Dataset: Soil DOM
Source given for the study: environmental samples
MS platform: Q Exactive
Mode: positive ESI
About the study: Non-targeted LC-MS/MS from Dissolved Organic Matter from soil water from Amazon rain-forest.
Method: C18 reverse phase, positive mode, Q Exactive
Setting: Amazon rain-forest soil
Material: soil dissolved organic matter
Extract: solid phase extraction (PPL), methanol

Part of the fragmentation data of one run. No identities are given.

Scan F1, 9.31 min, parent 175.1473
79.0541 5, 81.0697 12, 88.0213 1, 91.0539 12, 93.0695 14, 95.0851 10, 105.0695 16, 107.0851 6, 109.1009 2, 117.0695 1, 119.0850 28, 121.1006 1, 130.0315 1, 131.0848 1, 133.1006 32, 147.1162 18, 173.1319 1, 175.1474 100

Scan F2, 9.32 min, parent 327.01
98.9838 100, 174.9915 15, 250.9994 2, 309.1473 3, 309.1852 4

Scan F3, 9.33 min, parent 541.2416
158.0962 5, 170.0589 2, 174.0906 2, 176.0706 2, 202.0854 31, 244.0600 7, 276.1005 3, 311.1180 3, 323.1376 37, 371.1393 6, 460.1620 5, 492.1898 100, 541.2443 16

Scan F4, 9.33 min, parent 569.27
95.0851 4, 105.0331 3, 123.0803 3, 135.0801 3, 143.0849 3, 144.0797 3, 145.1008 3, 146.0775 3, 173.1313 3, 175.0738 3, 175.1473 3, 202.0846 25, 257.1530 3, 296.2181 17, 300.1850 3, 323.1377 26, 460.1596 4, 492.1904 100, 551.2588 3, 569.2693 32

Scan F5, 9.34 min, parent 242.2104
79.0541 3, 81.0697 12, 83.0853 9, 84.0805 1, 85.0645 1, 86.0599 1, 91.0540 3, 93.0695 7, 95.0852 22, 97.0645 2, 97.1009 4, 99.0801 1, 100.0752 1, 105.0695 3, 107.0851 4, 109.1008 14, 111.0800 3, 114.0910 1, 119.0851 6, 121.1006 2, 123.1162 2, 125.0952 1, 128.1065 1, 133.1006 8, 135.1164 1, 147.1163 4, 149.1319 3, 151.1475 1, 163.1478 1, 175.1475 12, 180.1741 1, 192.1738 3, 193.1580 4, 210.1845 26, 225.1842 10, 242.2105 100

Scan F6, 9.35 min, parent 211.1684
79.0540 9, 81.0697 48, 83.0490 42, 83.0854 38, 84.0523 27, 85.0646 7, 91.0539 18, 93.0696 25, 95.0852 100, 97.0644 21, 97.1009 33, 99.0437 5, 99.0801 5, 105.0693 14, 107.0853 16, 109.0644 2, 109.1008 68, 111.0799 10, 111.1163 3, 115.0747 3, 119.0851 39, 121.1006 12, 123.0798 10, 123.1160 3, 133.1006 39, 135.1163 15, 137.0955 14, 141.0900 2, 147.1163 22, 149.1322 15, 151.1111 5, 151.1477 23, 175.1475 98, 193.1579 41, 211.1688 27

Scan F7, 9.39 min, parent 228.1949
79.0540 5, 81.0697 40, 83.0490 3, 83.0853 38, 85.0645 7, 91.0537 5, 93.0696 13, 95.0851 100, 97.0645 9, 97.1008 29, 99.0799 3, 105.0694 7, 107.0851 8, 109.1007 67, 111.0800 12, 111.1162 4, 119.0851 18, 121.1006 6, 123.0800 5, 123.1163 8, 125.0955 3, 129.0903 4, 133.1006 23, 135.1161 7, 137.0956 10, 141.0902 2, 147.1162 12, 149.1321 7, 151.1113 3, 151.1476 13, 175.1474 74, 193.1579 32, 210.1849 4, 211.1683 10, 228.1951 15

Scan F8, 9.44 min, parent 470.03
105.0695 1, 107.0848 1, 121.1009 1, 133.1003 1, 159.0803 1, 161.0952 1, 171.1161 1, 173.0955 1, 187.1092 1, 303.1466 1, 408.9977 3, 429.1867 1, 435.2197 1, 436.9952 20, 452.0181 26, 470.0287 100

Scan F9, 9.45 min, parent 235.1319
93.0697 2, 95.0851 2, 119.0850 1, 121.1006 2, 123.0434 3, 133.1003 2, 147.0795 2, 151.0750 7, 161.0592 10, 161.0954 2, 161.1320 2, 170.9569 2, 175.0746 5, 175.1110 8, 179.0696 68, 189.1264 6, 193.0849 3, 193.1213 3, 194.1173 2, 207.1370 3, 217.1214 15, 217.1574 3, 235.1319 100

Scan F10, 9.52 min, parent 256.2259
79.0542 9, 81.0697 65, 83.0854 42, 85.0644 5, 91.0539 7, 93.0695 16, 95.0852 100, 97.0644 7, 97.1008 63, 99.0801 6, 105.0696 9, 107.0852 17, 109.1008 51, 111.0805 8, 111.1164 30, 119.0852 13, 121.1007 42, 123.1164 27, 125.0957 10, 125.1321 5, 133.1007 25, 135.1163 18, 137.0956 11, 137.1320 17, 139.1113 19, 147.1162 26, 151.1115 12, 161.1322 16, 165.1268 12, 175.1479 6, 179.1785 9, 203.1788 67, 221.1892 44, 238.2161 6, 239.1995 11, 256.2262 35

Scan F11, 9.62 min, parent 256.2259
79.0541 10, 81.0697 68, 83.0853 47, 85.0646 6, 91.0539 6, 93.0695 17, 95.0852 100, 97.0644 8, 97.1008 73, 99.0801 5, 105.0693 8, 107.0851 15, 109.1007 49, 111.0799 5, 111.1164 30, 119.0851 16, 121.1007 49, 123.0797 5, 123.1163 31, 125.0954 10, 133.1007 29, 135.1162 15, 137.0958 9, 137.1319 17, 139.1113 19, 147.1162 27, 151.1112 13, 161.1319 17, 165.1267 14, 175.1476 6, 179.1787 8, 203.1786 68, 221.1892 47, 238.2155 6, 239.1995 15, 256.2262 30

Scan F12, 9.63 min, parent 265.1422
115.0749 4, 121.0279 9, 143.0697 5, 149.0592 84, 177.0903 3, 205.1216 90, 233.1164 100

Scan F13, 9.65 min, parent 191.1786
79.0542 5, 83.0853 16, 91.0539 10, 93.0696 21, 95.0853 6, 105.0697 10, 107.0851 42, 109.1007 5, 119.0852 22, 120.0931 4, 121.1006 32, 123.1162 2, 131.0843 2, 133.1003 7, 135.0798 2, 135.1163 100, 137.0958 2, 145.1001 2, 149.1320 11, 191.1787 23

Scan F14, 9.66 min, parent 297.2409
81.0698 65, 83.0851 42, 91.0539 11, 93.0697 28, 95.0490 12, 95.0852 82, 97.0646 11, 105.0333 43, 105.0695 14, 107.0852 39, 109.1005 57, 111.0802 12, 119.0851 25, 121.1012 44, 123.0799 9, 123.1163 36, 133.1007 11, 135.1163 65, 145.1011 9, 147.1161 10, 149.1322 25, 159.1163 10, 161.1317 10, 173.1312 9, 174.1300 10, 191.1789 8, 209.1892 10, 215.1573 14, 237.1269 28, 239.0690 25, 243.2092 10, 255.1365 10, 261.2207 33, 279.1362 31, 279.2315 100, 297.2380 60

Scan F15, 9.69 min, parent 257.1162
105.0331 100, 211.0564 3, 225.0721 6, 229.1217 11, 240.0959 57, 257.1176 12

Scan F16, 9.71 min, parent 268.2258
79.0541 12, 81.0697 97, 83.0853 21, 91.0538 6, 93.0695 19, 95.0851 100, 97.0644 4, 97.1008 13, 105.0694 4, 107.0851 17, 109.1007 84, 111.0799 4, 111.1163 3, 119.0850 7, 121.1006 36, 123.1162 45, 131.0851 4, 133.1005 18, 135.1161 29, 137.0955 5, 137.1318 6, 145.1005 5, 147.1162 4, 149.1319 16, 151.1112 7, 159.1162 5, 163.1474 3, 173.1317 5, 195.1368 3, 205.1942 13, 215.1787 15, 223.2048 3, 233.1890 12, 250.2152 3, 251.1994 45, 268.2258 24

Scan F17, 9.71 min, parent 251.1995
79.0543 16, 81.0697 83, 83.0854 13, 85.0646 8, 86.0680 4, 91.0538 9, 93.0696 22, 95.0852 100, 97.0646 7, 97.1006 7, 105.0692 10, 107.0851 20, 109.0643 3, 109.1008 54, 119.0849 9, 121.1007 25, 123.1162 22, 131.0847 7, 133.1007 13, 135.1162 16, 137.0956 4, 145.1001 8, 149.0594 6, 149.1320 9, 151.1116 3, 159.1159 6, 173.1322 6, 177.1272 6, 191.1055 10, 195.1004 18, 205.1939 3, 209.1165 29, 215.1786 9, 233.1530 3, 233.1897 4, 251.1992 36

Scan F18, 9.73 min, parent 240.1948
79.0540 6, 81.0697 42, 83.0853 36, 84.0805 6, 85.0645 6, 91.0538 6, 93.0695 15, 95.0851 98, 97.0644 9, 97.1007 32, 98.0960 10, 105.0694 9, 107.0850 12, 109.1007 66, 111.0799 13, 111.1163 5, 119.0850 21, 121.1006 10, 123.0798 6, 123.1162 8, 129.0903 5, 133.1005 24, 135.1161 10, 137.0954 10, 147.1162 15, 149.1319 9, 151.1475 13, 175.1473 95, 180.1738 16, 193.1578 50, 210.1844 6, 211.1683 21, 222.1843 34, 226.1792 10, 229.1789 7, 240.1947 100

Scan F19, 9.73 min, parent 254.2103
81.0697 4, 95.0851 7, 107.0851 3, 109.1007 2, 121.1006 3, 187.1474 2, 194.1895 10, 222.1844 100, 254.2103 21

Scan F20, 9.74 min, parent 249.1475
85.0645 100, 107.0489 6, 121.1009 2, 135.0798 23, 149.0590 25, 161.0950 2, 175.1112 16, 249.1482 13

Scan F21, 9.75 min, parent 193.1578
79.0541 4, 81.0697 24, 83.0851 2, 85.0643 4, 91.0535 13, 93.0695 19, 95.0851 30, 97.0642 4, 99.0793 2, 105.0693 13, 107.0849 15, 109.0564 2, 109.0642 2, 109.1009 18, 119.0481 3, 119.0850 24, 120.0517 4, 121.1005 11, 123.0795 4, 129.0201 2, 133.1005 31, 135.0795 2, 135.1162 15, 137.0951 2, 137.1321 3, 147.0794 2, 147.1162 20, 149.1317 13, 151.0753 2, 151.1107 3, 164.8088 2, 165.0898 12, 165.1269 2, 175.1474 82, 191.0609 2, 193.1574 100

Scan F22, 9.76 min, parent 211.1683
79.0539 5, 81.0695 49, 83.0854 50, 85.0648 8, 91.0540 9, 93.0697 26, 95.0851 100, 97.0646 10, 97.1009 24, 99.0436 11, 105.0331 67, 105.0695 12, 107.0850 27, 108.1272 5, 109.1009 74, 111.0799 10, 119.0851 44, 121.1007 8, 123.0802 11, 123.1162 7, 128.9501 12, 133.1007 43, 135.1164 5, 137.0953 21, 146.9612 10, 147.1163 24, 148.0458 6, 149.1324 10, 151.1108 9, 151.1469 7, 155.1058 12, 167.8921 6, 175.1473 85, 193.1216 12, 193.1570 41, 211.1683 34

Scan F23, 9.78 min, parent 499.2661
81.0696 8, 85.0644 6, 93.0696 9, 95.0852 16, 97.0644 6, 101.0594 8, 105.0698 15, 107.0850 17, 109.0644 7, 109.1007 18, 119.0849 17, 121.1008 15, 131.0850 6, 133.1008 15, 135.0799 15, 145.1005 8, 151.1113 7, 159.1160 7, 161.0955 22, 163.1112 8, 165.0906 8, 171.1166 6, 173.0948 8, 173.1320 16, 177.0897 7, 185.0949 6, 189.0907 9, 189.1265 8, 201.0909 7, 201.1254 6, 203.1059 16, 203.1413 6, 205.1212 7, 231.1379 6, 481.2986 8, 499.2657 100

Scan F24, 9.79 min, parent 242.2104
79.0540 7, 81.0697 57, 83.0853 43, 85.0646 6, 91.0537 6, 93.0695 13, 95.0851 100, 97.0644 5, 97.1008 67, 99.0798 4, 105.0694 7, 107.0851 23, 109.1007 65, 111.0799 10, 111.1164 18, 119.0850 17, 121.1006 19, 123.0799 5, 123.1162 34, 125.0955 17, 133.1005 31, 135.1161 6, 137.0955 11, 147.1162 19, 149.1321 6, 151.1111 12, 159.9684 5, 161.1319 9, 163.1474 6, 165.1269 5, 165.1632 11, 189.1629 81, 207.1735 41, 224.1997 4, 225.1841 13, 242.2104 27

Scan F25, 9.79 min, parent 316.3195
85.1009 4, 88.0753 11, 102.0909 1, 106.0858 25, 298.3096 1, 316.3195 100

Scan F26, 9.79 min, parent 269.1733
81.0696 5, 93.0695 4, 95.0850 11, 107.0851 7, 109.1008 21, 121.1007 5, 123.1163 3, 125.0956 2, 135.0796 9, 137.0956 10, 139.0746 10, 149.1320 12, 151.1475 12, 153.0904 2, 167.1425 8, 175.1478 6, 187.1794 6, 191.1426 8, 193.1576 8, 195.1370 100, 237.1471 6, 251.1983 11, 252.0956 4, 269.1732 10

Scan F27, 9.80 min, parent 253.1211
83.0855 5, 93.0698 14, 95.0853 8, 97.0644 4, 105.0333 4, 105.0694 7, 109.1008 7, 110.8897 4, 119.0851 7, 121.1009 5, 123.0793 5, 123.1168 4, 133.1004 7, 135.1160 7, 137.0951 5, 143.0839 4, 147.1152 4, 161.1319 6, 165.1257 4, 175.0747 97, 175.1476 7, 179.0843 5, 193.0839 5, 193.1004 7, 193.1586 15, 207.0801 9, 221.1523 18, 235.1104 100, 235.1684 8, 238.0981 5, 253.1214 98

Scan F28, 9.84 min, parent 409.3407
79.0540 5, 81.0697 17, 83.0853 4, 93.0694 11, 95.0851 17, 97.1007 4, 105.0694 7, 107.0849 11, 109.1008 11, 119.0849 8, 121.1005 9, 123.1162 4, 131.0850 7, 133.1004 8, 135.1161 9, 145.1003 8, 147.1160 7, 159.1162 9, 171.1158 5, 173.1318 7, 174.1268 12, 175.1473 4, 182.1532 100, 185.1316 4, 199.1480 3, 199.1793 35, 210.1842 7, 262.2155 4, 339.2667 16, 356.2933 26, 357.2772 41, 374.3040 30, 375.2883 12, 391.3307 5, 392.3142 13, 409.3403 25

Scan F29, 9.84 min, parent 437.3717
81.0693 5, 83.0851 3, 91.0537 2, 93.0696 4, 95.0489 2, 95.0851 8, 105.0331 2, 107.0851 6, 109.1008 7, 119.0847 7, 121.1006 3, 123.0799 3, 123.1165 2, 125.0951 2, 135.0793 3, 137.0959 2, 147.1162 3, 149.0949 2, 161.0956 3, 163.1104 2, 175.1468 3, 210.1843 100, 227.2108 19, 295.9595 2, 420.3439 2

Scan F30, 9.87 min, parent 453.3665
81.0697 5, 93.0695 2, 95.0851 5, 105.0334 2, 107.0848 3, 109.0645 2, 109.1006 3, 119.0849 3, 121.1004 6, 123.0800 5, 131.0847 2, 133.1003 6, 135.0796 2, 147.1169 2, 159.0797 2, 159.1165 2, 180.1735 3, 185.0962 2, 187.1110 2, 209.2002 7, 210.1843 100, 217.1216 2, 226.1799 9, 227.2109 22, 231.1378 3, 238.2147 3, 417.3490 2, 418.2282 3, 418.3296 5, 435.2105 3, 435.3549 6, 453.3675 4

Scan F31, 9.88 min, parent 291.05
109.1010 2, 121.1006 3, 169.9886 5, 189.1629 2, 207.1739 2, 231.1352 2, 237.0551 10, 239.0513 7, 249.1838 9, 273.0379 100, 273.1837 6

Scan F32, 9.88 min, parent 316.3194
85.1008 3, 88.0753 11, 105.0329 1, 106.0858 27, 149.0594 2, 150.0627 1, 298.3078 1, 316.3196 100

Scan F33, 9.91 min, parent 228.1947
79.0540 5, 81.0696 41, 83.0852 38, 85.0645 6, 91.0537 5, 93.0694 12, 95.0850 100, 97.0643 9, 97.1007 28, 99.0799 4, 105.0693 8, 107.0850 8, 109.1006 67, 111.0798 11, 111.1162 5, 115.0748 3, 119.0849 20, 121.1005 6, 123.0798 5, 123.1161 9, 125.0955 3, 129.0903 4, 133.1004 23, 135.1160 7, 137.0953 9, 141.0900 2, 147.1160 14, 149.1317 8, 151.1111 4, 151.1474 11, 155.1058 2, 175.1472 74, 193.1576 30, 210.1840 3, 211.1681 9, 228.1947 14

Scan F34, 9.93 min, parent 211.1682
81.0698 40, 83.0853 32, 85.0281 12, 91.0539 6, 93.0696 26, 95.0851 79, 97.0643 100, 97.1007 31, 99.0436 85, 99.0802 7, 105.0697 10, 107.0850 26, 109.0643 6, 109.1007 73, 111.0801 10, 119.0850 35, 121.1006 8, 123.0802 11, 123.1162 10, 127.0746 8, 128.9501 24, 133.1007 47, 135.1161 20, 137.0955 27, 137.1322 9, 146.9610 9, 147.1165 12, 149.1323 6, 151.1108 8, 151.1471 9, 153.0804 6, 155.1060 20, 175.1475 86, 193.1217 6, 193.1583 47, 211.1677 71

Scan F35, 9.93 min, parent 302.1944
81.0696 5, 83.0852 4, 85.0645 7, 95.0488 3, 95.0852 7, 97.0644 6, 109.0643 6, 111.0800 18, 113.0591 12, 121.1005 3, 123.0798 6, 123.1163 4, 131.0697 9, 137.1320 6, 139.0748 11, 141.0902 15, 151.0747 16, 151.1475 2, 163.1473 6, 165.1265 9, 167.1060 62, 169.0852 47, 179.1423 28, 181.1580 3, 183.1004 4, 197.1526 28, 207.1372 23, 211.1319 56, 225.1476 63, 239.1630 5, 253.1423 100, 267.1577 62, 285.1684 13, 302.1936 3

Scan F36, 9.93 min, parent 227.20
79.0541 4, 81.0697 19, 83.0853 11, 85.0645 3, 90.9761 1, 93.0695 11, 95.0851 41, 97.1007 7, 99.0799 2, 107.0850 10, 109.1007 39, 111.0800 1, 111.1163 1, 113.0956 3, 121.1006 11, 123.1162 5, 127.1111 2, 135.1161 19, 149.1319 10, 151.1474 2, 191.1785 9, 227.1996 100

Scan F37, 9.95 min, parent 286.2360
81.0697 7, 83.0853 4, 93.0695 3, 95.0851 12, 97.0644 2, 97.1007 4, 107.0850 4, 109.1007 10, 111.0800 2, 111.1162 3, 121.1006 9, 123.1161 3, 124.1115 2, 135.1161 10, 138.1270 4, 149.1318 3, 152.1427 6, 166.1582 3, 191.1785 12, 201.1628 4, 208.2050 16, 209.1890 8, 218.1893 3, 226.2156 3, 236.1997 6, 254.2102 100, 286.2343 2

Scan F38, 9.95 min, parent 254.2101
79.0541 4, 81.0697 17, 83.0852 11, 85.0644 1, 85.1010 4, 86.0598 2, 93.0695 9, 95.0851 25, 97.0643 4, 97.1008 9, 100.0752 4, 107.0849 8, 109.1007 20, 110.0959 3, 111.0800 4, 111.1164 3, 114.0908 3, 121.1007 14, 123.1161 4, 124.1114 7, 128.1065 1, 133.1002 1, 135.1161 17, 138.1269 12, 149.1315 7, 152.1426 14, 166.1580 9, 191.1785 13, 201.1625 3, 208.2050 41, 209.1887 5, 218.1892 5, 222.1839 1, 226.2153 8, 236.1996 10, 254.2103 100

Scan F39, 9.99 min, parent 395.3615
81.0697 1, 121.1004 1, 163.1473 1, 180.1739 5, 197.2003 51, 198.1843 4, 377.3511 35, 395.3615 100

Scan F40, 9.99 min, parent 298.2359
79.0541 9, 81.0696 46, 83.0853 20, 91.0539 11, 93.0695 32, 95.0851 42, 97.0644 12, 97.1007 21, 99.0799 8, 105.0695 10, 107.0849 27, 109.1007 31, 111.0797 10, 114.0909 7, 119.0851 19, 121.1006 58, 123.1161 29, 125.0957 7, 131.0850 9, 133.1006 34, 135.1159 20, 137.0954 11, 137.1316 18, 139.1110 8, 147.1162 35, 149.1320 7, 161.1315 13, 175.1473 7, 179.1787 7, 203.1785 89, 213.1633 13, 221.1890 64, 231.1723 10, 238.2154 44, 249.1836 100, 266.2100 64
